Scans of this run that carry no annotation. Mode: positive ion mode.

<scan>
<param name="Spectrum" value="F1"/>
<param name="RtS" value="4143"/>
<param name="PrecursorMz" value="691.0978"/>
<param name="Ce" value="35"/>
<masses>320.985 479.042 493.122 501.175 572.532 612.611 627.663 633.729 649.945 655.509 660.190 671.249 672.510 673.251 673.865 677.041 678.262 682.393</masses>
<heights>63 62 93 38 43 93 66 68 39 36 100 38 86 85 97 59 46 68</heights>
</scan>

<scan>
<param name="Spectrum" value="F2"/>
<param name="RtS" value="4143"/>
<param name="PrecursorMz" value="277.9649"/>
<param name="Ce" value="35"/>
<masses>137.158 139.056 151.086 162.072 162.917 177.209 179.996 215.011 217.252 219.064 231.112 235.211 236.838 241.212 249.234 259.062 260.115 264.942</masses>
<heights>6 7 7 9 7 12 6 18 8 8 28 88 100 8 24 44 34 22</heights>
</scan>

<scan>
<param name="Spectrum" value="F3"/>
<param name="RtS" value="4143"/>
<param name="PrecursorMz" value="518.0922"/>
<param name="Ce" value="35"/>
<masses>299.040 442.265 459.357 472.058 473.513 481.475 482.514 485.157 495.066 495.863 496.962 497.780 499.158 500.160 501.335 503.307 506.082 508.940</masses>
<heights>30 23 14 19 15 21 42 15 15 18 41 15 45 100 22 18 14 24</heights>
</scan>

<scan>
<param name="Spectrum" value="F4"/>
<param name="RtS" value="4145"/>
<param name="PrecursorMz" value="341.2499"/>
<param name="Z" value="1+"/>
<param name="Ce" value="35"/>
<masses>307.379 325.222</masses>
<heights>2 100</heights>
</scan>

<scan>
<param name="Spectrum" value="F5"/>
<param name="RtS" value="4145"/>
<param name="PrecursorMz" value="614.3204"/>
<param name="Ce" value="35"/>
<masses>442.403 458.335 485.391 518.230 540.479 552.220 554.829 567.518 568.120 568.862 576.205 579.123 585.517 587.639 589.508 592.535 596.092 596.906</masses>
<heights>10 19 10 11 8 10 13 41 29 10 12 8 19 30 13 7 100 26</heights>
</scan>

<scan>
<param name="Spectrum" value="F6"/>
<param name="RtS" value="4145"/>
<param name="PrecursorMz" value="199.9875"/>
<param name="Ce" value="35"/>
<masses>96.960 158.838 182.094</masses>
<heights>3 100 3</heights>
</scan>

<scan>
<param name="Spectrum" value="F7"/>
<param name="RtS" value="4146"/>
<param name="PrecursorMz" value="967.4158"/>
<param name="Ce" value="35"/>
<masses>529.430 670.636 673.481 710.315 725.155 804.292 814.850 845.485 920.829 921.707 927.682 930.411 931.619 939.379 948.502 949.300</masses>
<heights>34 19 74 15 31 11 20 67 85 29 10 30 31 35 59 100</heights>
</scan>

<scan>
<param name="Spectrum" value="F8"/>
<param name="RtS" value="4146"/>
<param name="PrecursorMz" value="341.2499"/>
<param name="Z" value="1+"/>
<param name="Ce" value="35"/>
<masses>307.355 314.393 325.234</masses>
<heights>5 3 100</heights>
</scan>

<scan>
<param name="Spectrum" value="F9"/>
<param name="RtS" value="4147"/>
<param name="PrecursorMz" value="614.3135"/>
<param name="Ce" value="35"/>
<masses>181.039 254.292 375.340 401.149 442.370 497.370 533.258 539.576 541.555 567.434 578.285 579.275 583.473 587.256 595.818 596.618 602.337 607.756</masses>
<heights>21 16 23 15 21 14 23 16 18 31 31 20 17 12 100 61 12 15</heights>
</scan>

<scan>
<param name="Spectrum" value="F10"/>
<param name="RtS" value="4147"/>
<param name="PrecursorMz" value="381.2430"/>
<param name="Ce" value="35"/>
<masses>170.933 209.175 251.037 253.167 279.993 281.092 303.153 307.175 321.084 323.281 335.101 340.072 341.134 353.337 356.730 363.350 372.864</masses>
<heights>3 2 2 3 2 5 2 3 7 5 5 5 2 3 2 100 2</heights>
</scan>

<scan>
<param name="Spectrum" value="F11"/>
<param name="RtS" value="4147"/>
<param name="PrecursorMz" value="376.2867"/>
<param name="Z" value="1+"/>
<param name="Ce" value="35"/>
<masses>184.106 239.003 256.024 260.916 293.037 295.989 313.289 317.119 332.383 335.011 340.738 341.365 351.777 357.242 358.296 359.245 361.413 367.157</masses>
<heights>9 8 8 9 7 27 19 15 18 42 14 41 19 21 92 100 8 19</heights>
</scan>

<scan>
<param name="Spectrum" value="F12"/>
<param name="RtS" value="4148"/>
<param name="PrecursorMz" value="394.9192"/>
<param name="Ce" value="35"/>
<masses>315.170 335.411 337.383 353.175 371.204 376.457 377.375 385.463</masses>
<heights>2 3 3 4 3 27 100 3</heights>
</scan>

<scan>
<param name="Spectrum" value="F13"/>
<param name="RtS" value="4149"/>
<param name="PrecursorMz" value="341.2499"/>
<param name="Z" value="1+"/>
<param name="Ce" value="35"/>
<masses>307.348 314.390 325.294</masses>
<heights>4 2 100</heights>
</scan>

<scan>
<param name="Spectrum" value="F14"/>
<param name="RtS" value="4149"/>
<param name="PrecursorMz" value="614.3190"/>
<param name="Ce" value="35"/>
<masses>234.940 445.374 453.204 503.499 533.651 541.094 551.262 554.050 556.789 568.004 568.662 570.503 582.253 594.063 596.048 597.044 599.350 604.770</masses>
<heights>13 16 10 15 11 11 16 23 10 21 32 10 45 27 100 17 32 17</heights>
</scan>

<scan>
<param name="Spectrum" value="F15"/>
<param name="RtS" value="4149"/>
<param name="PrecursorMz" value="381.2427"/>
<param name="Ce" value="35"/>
<masses>254.858 321.283 323.125 335.281 337.037 340.124 360.931 362.179 363.342</masses>
<heights>3 5 2 5 2 6 3 8 100</heights>
</scan>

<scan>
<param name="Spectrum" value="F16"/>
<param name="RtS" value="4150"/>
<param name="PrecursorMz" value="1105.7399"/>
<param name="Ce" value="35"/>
<masses>1047.315 1076.573 1080.925</masses>
<heights>8 78 100</heights>
</scan>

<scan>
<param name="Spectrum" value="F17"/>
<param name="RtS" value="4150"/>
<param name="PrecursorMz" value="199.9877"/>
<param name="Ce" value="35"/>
<masses>97.059 111.104 157.044 158.922</masses>
<heights>3 2 2 100</heights>
</scan>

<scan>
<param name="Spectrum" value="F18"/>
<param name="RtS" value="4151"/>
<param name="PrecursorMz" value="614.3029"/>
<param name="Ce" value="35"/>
<masses>207.909 335.373 364.858 382.757 395.333 475.465 508.340 518.196 535.458 536.182 553.704 556.450 572.878 578.100 595.822 596.657 597.453 605.969</masses>
<heights>10 12 9 9 15 10 11 14 8 9 8 8 12 12 55 100 55 10</heights>
</scan>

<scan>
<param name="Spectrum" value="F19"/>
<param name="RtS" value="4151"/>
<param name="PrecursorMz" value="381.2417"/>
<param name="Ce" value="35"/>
<masses>251.276 282.122 295.152 320.912 323.128 335.273 336.981 340.032 345.138 352.855 357.815 363.207</masses>
<heights>3 3 3 3 5 5 4 10 4 3 2 100</heights>
</scan>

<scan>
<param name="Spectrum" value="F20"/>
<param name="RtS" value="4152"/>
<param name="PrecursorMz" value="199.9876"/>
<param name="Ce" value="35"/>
<masses>82.977 84.022 96.959 98.028 158.837 182.195</masses>
<heights>2 3 2 3 100 2</heights>
</scan>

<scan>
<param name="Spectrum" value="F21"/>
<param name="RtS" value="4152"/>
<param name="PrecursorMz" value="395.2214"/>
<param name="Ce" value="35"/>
<masses>237.039 266.895 337.394 349.353 354.018 359.177 376.366 377.297 378.232</masses>
<heights>3 4 2 4 2 5 23 100 5</heights>
</scan>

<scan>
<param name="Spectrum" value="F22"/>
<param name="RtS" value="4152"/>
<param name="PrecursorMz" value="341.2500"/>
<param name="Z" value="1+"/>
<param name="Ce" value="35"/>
<masses>109.129 121.121 135.078 147.038 149.162 173.125 217.274 246.307 247.931 300.899 305.161 306.262 323.256 324.301 325.156</masses>
<heights>4 3 4 3 4 3 2 3 5 6 2 3 57 100 4</heights>
</scan>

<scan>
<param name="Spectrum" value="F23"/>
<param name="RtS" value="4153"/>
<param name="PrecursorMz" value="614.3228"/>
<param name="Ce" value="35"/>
<masses>383.145 396.056 397.313 398.456 441.172 508.774 568.106 572.330 573.082 578.332 581.591 585.411 587.229 595.809 596.583 598.301 599.840 606.217</masses>
<heights>28 18 19 22 46 18 71 23 38 19 23 48 23 100 49 22 45 27</heights>
</scan>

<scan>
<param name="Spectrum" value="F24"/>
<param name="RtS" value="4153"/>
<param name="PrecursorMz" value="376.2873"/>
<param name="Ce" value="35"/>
<masses>125.132 247.037 262.119 268.255 299.262 317.094 318.171 327.031 327.718 329.916 334.655 340.672 341.399 347.432 358.111 359.149 364.809 367.301</masses>
<heights>13 9 10 13 15 11 9 18 10 8 62 25 20 9 80 100 8 36</heights>
</scan>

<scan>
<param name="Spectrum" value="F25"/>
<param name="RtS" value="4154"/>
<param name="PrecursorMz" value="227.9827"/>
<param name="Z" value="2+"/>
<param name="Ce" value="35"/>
<masses>116.005 135.063 157.509 171.967 175.570 186.968 191.377 192.978 207.057 208.938 210.167 211.215 215.585</masses>
<heights>2 2 4 3 3 100 5 4 8 6 9 6 3</heights>
</scan>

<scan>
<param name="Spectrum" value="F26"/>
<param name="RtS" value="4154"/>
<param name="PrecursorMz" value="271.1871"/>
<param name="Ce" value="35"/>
<masses>76.969 81.038 111.133 129.069 143.111 154.042 154.960 157.122 169.007 171.073 192.977 197.217 215.237 225.068 229.280 229.955 239.012 253.219</masses>
<heights>4 4 3 5 4 3 5 13 3 6 4 3 6 6 4 10 3 100</heights>
</scan>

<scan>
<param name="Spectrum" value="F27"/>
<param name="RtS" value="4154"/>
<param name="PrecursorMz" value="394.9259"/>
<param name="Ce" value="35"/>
<masses>251.093 307.230 331.235 337.120 353.838 376.422 377.329</masses>
<heights>3 2 3 4 3 26 100</heights>
</scan>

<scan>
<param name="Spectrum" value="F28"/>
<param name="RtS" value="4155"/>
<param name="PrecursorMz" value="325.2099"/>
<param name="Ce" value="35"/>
<masses>212.195 213.125 247.209 268.147 269.137 307.254</masses>
<heights>4 2 7 100 82 18</heights>
</scan>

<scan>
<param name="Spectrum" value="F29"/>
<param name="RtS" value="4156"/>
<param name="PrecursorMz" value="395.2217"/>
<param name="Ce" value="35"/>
<masses>176.886 289.199 294.197 301.124 319.368 335.133 337.316 349.062 353.944 376.655 377.410 378.446 380.081 385.852</masses>
<heights>2 2 3 2 2 3 2 6 3 27 100 2 4 6</heights>
</scan>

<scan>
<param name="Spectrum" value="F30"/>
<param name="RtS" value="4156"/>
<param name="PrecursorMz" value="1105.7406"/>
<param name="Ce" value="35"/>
<masses>564.299 844.681 907.484 938.055 954.292 1007.960 1045.597 1088.046</masses>
<heights>24 11 20 46 26 100 51 18</heights>
</scan>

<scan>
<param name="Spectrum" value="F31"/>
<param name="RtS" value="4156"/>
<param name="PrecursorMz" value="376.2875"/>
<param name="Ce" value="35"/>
<masses>222.849 225.008 262.312 295.288 298.263 313.171 320.072 327.139 331.349 332.158 334.986 341.239 343.866 348.040 354.998 358.189 359.260 364.330</masses>
<heights>9 7 14 10 7 8 20 15 22 7 19 42 7 10 11 100 35 11</heights>
</scan>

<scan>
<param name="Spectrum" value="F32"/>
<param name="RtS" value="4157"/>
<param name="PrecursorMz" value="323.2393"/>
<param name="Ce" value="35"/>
<masses>109.092 119.069 121.093 135.039 142.932 169.094 235.241 245.257 249.189 263.086 265.099 268.168 279.151 282.213 295.090 304.700 305.300 308.220</masses>
<heights>7 10 15 9 7 8 13 22 11 9 23 25 8 8 14 8 100 24</heights>
</scan>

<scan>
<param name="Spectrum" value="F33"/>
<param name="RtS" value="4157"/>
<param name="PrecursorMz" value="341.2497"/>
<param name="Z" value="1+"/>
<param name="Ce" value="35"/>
<masses>108.967 121.106 135.129 299.103 305.203 323.239</masses>
<heights>2 3 3 2 3 100</heights>
</scan>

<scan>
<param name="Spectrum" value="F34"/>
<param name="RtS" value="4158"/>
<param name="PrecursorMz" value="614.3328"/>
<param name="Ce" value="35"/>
<masses>265.169 381.173 445.336 462.500 505.476 528.443 535.411 541.534 542.525 550.354 567.611 569.752 584.206 592.221 595.531 596.379 597.177 601.046</masses>
<heights>12 18 12 13 12 12 13 19 18 20 30 21 13 14 62 100 19 19</heights>
</scan>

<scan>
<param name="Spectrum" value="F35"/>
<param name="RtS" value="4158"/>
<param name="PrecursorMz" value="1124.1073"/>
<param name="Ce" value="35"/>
<masses>992.156 1016.061 1060.633 1078.823 1079.895 1086.436 1088.986 1105.800 1120.733</masses>
<heights>100 36 7 8 21 19 28 7 36</heights>
</scan>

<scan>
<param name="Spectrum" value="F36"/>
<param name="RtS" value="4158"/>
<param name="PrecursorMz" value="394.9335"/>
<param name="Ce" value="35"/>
<masses>240.254 303.213 323.357 335.139 337.342 350.672 352.934 376.322 377.385 378.665</masses>
<heights>3 3 2 2 4 3 2 26 100 2</heights>
</scan>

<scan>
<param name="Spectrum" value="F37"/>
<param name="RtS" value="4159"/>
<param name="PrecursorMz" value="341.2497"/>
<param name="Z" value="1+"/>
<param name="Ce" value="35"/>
<masses>109.034 121.116 135.103 147.071 175.028 247.192 271.216 323.277 324.318 325.313</masses>
<heights>2 3 3 4 2 5 2 50 100 2</heights>
</scan>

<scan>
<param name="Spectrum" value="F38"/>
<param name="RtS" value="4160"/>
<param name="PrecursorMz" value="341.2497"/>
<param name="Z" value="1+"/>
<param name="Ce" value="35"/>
<masses>121.031 135.071 147.041 161.027 247.285 305.310 323.248</masses>
<heights>3 2 3 2 4 2 100</heights>
</scan>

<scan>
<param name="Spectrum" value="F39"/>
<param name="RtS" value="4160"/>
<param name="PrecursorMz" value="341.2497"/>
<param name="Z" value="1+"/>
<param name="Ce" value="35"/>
<masses>120.890 135.093 147.072 149.119 161.023 172.989 175.026 202.879 216.965 227.177 300.933 323.303 324.331 325.128</masses>
<heights>2 4 3 3 2 3 3 2 3 2 3 52 100 2</heights>
</scan>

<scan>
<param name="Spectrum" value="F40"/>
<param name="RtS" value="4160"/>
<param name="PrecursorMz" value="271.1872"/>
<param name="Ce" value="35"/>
<masses>95.033 111.028 129.085 137.062 143.093 147.145 157.088 161.062 170.996 177.056 193.007 211.011 225.174 227.279 230.204 235.181 253.193 262.110</masses>
<heights>6 4 4 3 4 4 6 4 9 4 9 8 3 3 9 5 100 5</heights>
</scan>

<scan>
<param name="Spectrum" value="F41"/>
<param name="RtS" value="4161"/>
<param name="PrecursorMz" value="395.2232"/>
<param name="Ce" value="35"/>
<masses>181.143 237.293 293.201 301.151 307.188 309.214 319.174 335.351 337.210 348.258 349.314 351.376 353.985 359.237 374.438 375.742 377.442</masses>
<heights>3 3 4 5 3 2 2 3 3 2 3 2 4 4 4 3 100</heights>
</scan>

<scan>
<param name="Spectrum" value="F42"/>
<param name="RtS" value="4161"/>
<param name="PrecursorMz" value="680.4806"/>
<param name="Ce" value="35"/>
<masses>218.903 366.062 454.345 463.062 515.182 566.332 600.505 602.008 605.069 606.776 617.745 622.199 634.719 637.801 661.252 662.058 663.108 671.322</masses>
<heights>18 13 12 12 10 16 16 22 20 10 24 11 14 21 18 100 42 56</heights>
</scan>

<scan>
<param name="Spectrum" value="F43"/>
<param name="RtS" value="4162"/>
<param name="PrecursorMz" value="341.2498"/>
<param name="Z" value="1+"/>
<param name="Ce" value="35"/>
<masses>109.107 121.044 135.136 147.066 149.184 160.964 245.255 247.301 305.301 322.692 323.324</masses>
<heights>3 3 3 3 2 2 2 5 3 4 100</heights>
</scan>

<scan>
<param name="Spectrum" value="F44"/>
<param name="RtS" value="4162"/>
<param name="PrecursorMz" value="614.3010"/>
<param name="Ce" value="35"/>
<masses>204.982 338.348 505.519 532.913 534.599 550.996 553.345 554.894 567.991 569.577 577.058 579.908 591.102 595.107 595.818 596.578 599.870 604.479</masses>
<heights>11 15 10 22 26 15 18 18 30 11 9 29 33 29 100 43 9 13</heights>
</scan>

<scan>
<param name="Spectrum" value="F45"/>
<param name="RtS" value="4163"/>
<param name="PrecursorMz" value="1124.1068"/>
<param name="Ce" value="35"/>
<masses>362.167 668.223 879.545 921.656 936.711 970.676 992.343 1011.516 1105.992 1117.079</masses>
<heights>46 16 23 10 48 24 43 86 72 100</heights>
</scan>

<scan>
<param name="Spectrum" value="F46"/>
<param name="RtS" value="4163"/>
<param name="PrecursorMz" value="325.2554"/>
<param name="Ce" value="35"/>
<masses>108.937 137.025 213.036 247.250 268.150 269.208 307.303</masses>
<heights>2 2 3 6 28 100 22</heights>
</scan>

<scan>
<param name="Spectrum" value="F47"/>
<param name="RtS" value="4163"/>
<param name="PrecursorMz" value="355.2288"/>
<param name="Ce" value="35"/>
<masses>261.299 267.020 308.920 313.807 319.234 326.402 327.392 337.306</masses>
<heights>3 3 3 26 5 10 5 100</heights>
</scan>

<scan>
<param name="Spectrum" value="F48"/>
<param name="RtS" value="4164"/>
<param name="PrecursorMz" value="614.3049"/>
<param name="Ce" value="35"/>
<masses>417.813 425.199 443.120 459.464 475.282 521.310 567.816 570.904 572.040 577.166 577.996 581.891 589.066 592.864 595.824 597.159 605.170 611.503</masses>
<heights>15 12 19 15 19 26 23 26 24 17 16 23 14 13 100 34 14 17</heights>
</scan>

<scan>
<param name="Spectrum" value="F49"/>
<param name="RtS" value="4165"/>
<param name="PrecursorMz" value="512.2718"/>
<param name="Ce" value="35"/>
<masses>169.989 195.871 357.431 361.305 368.146 396.454 402.329 414.193 441.115 449.007 450.461 453.442 460.963 466.342 470.826 494.390 503.704 508.689</masses>
<heights>17 11 15 18 14 17 12 19 12 46 21 12 43 18 51 100 14 20</heights>
</scan>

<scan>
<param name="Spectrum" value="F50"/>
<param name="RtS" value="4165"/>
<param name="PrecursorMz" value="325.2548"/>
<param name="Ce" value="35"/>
<masses>95.054 213.212 225.141 247.228 268.210 269.162 284.069 307.288</masses>
<heights>3 4 3 5 30 100 3 20</heights>
</scan>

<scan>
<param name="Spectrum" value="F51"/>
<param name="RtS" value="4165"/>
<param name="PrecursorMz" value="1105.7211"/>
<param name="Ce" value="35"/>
<masses>693.554 701.555 790.448 881.435 972.033 1037.964 1059.817 1061.731 1087.737</masses>
<heights>14 30 54 27 74 50 100 68 49</heights>
</scan>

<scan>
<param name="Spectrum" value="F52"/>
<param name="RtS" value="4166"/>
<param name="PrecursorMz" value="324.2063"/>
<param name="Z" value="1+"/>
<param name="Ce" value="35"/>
<masses>212.182 268.181</masses>
<heights>4 100</heights>
</scan>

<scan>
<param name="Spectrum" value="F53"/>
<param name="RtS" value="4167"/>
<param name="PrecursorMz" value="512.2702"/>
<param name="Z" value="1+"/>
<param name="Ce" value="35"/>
<masses>165.085 232.202 294.310 353.419 354.129 372.107 413.704 448.236 452.541 453.801 454.493 467.398 468.436 475.928 485.315 491.479 492.127 494.446</masses>
<heights>28 43 54 38 41 40 50 50 71 81 26 39 58 34 30 72 69 100</heights>
</scan>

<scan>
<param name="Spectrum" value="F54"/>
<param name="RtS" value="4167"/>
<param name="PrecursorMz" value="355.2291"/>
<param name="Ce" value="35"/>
<masses>241.169 243.178 267.043 313.239 313.867 319.353 327.393 331.859 337.323</masses>
<heights>3 2 4 7 27 4 4 7 100</heights>
</scan>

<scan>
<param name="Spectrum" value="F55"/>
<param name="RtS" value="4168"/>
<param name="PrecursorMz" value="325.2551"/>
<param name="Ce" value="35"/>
<masses>182.926 225.075 247.175 268.183 269.221 307.261</masses>
<heights>2 2 6 28 100 20</heights>
</scan>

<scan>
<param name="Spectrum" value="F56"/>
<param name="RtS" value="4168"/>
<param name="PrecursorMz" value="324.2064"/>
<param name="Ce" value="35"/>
<masses>212.029 268.169</masses>
<heights>4 100</heights>
</scan>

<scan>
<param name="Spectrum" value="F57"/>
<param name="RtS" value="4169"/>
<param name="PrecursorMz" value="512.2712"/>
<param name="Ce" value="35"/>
<masses>183.029 294.101 313.140 340.375 381.952 404.380 422.394 430.298 438.099 442.134 452.392 466.097 466.996 470.310 471.071 476.481 493.929 494.565</masses>
<heights>13 10 10 9 17 12 11 18 10 15 24 16 15 9 18 10 100 45</heights>
</scan>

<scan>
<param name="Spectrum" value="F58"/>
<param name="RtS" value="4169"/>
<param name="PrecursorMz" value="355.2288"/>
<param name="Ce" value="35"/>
<masses>243.156 267.109 313.825 318.314 319.348 326.402 327.036 327.723 336.350 337.271</masses>
<heights>2 3 28 2 4 12 3 3 16 100</heights>
</scan>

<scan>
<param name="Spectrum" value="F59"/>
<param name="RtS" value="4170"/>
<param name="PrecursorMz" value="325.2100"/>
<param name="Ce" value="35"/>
<masses>212.112 213.129 247.253 267.105 268.184 269.249 307.222</masses>
<heights>4 4 4 2 75 100 18</heights>
</scan>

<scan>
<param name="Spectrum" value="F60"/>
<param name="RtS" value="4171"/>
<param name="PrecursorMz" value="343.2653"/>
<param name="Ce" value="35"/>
<masses>307.333 325.284</masses>
<heights>4 100</heights>
</scan>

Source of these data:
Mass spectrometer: LTQ-FT (Thermo Fisher Scientific)
This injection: a blank or control run
Study: LC-MS analysis of parsley
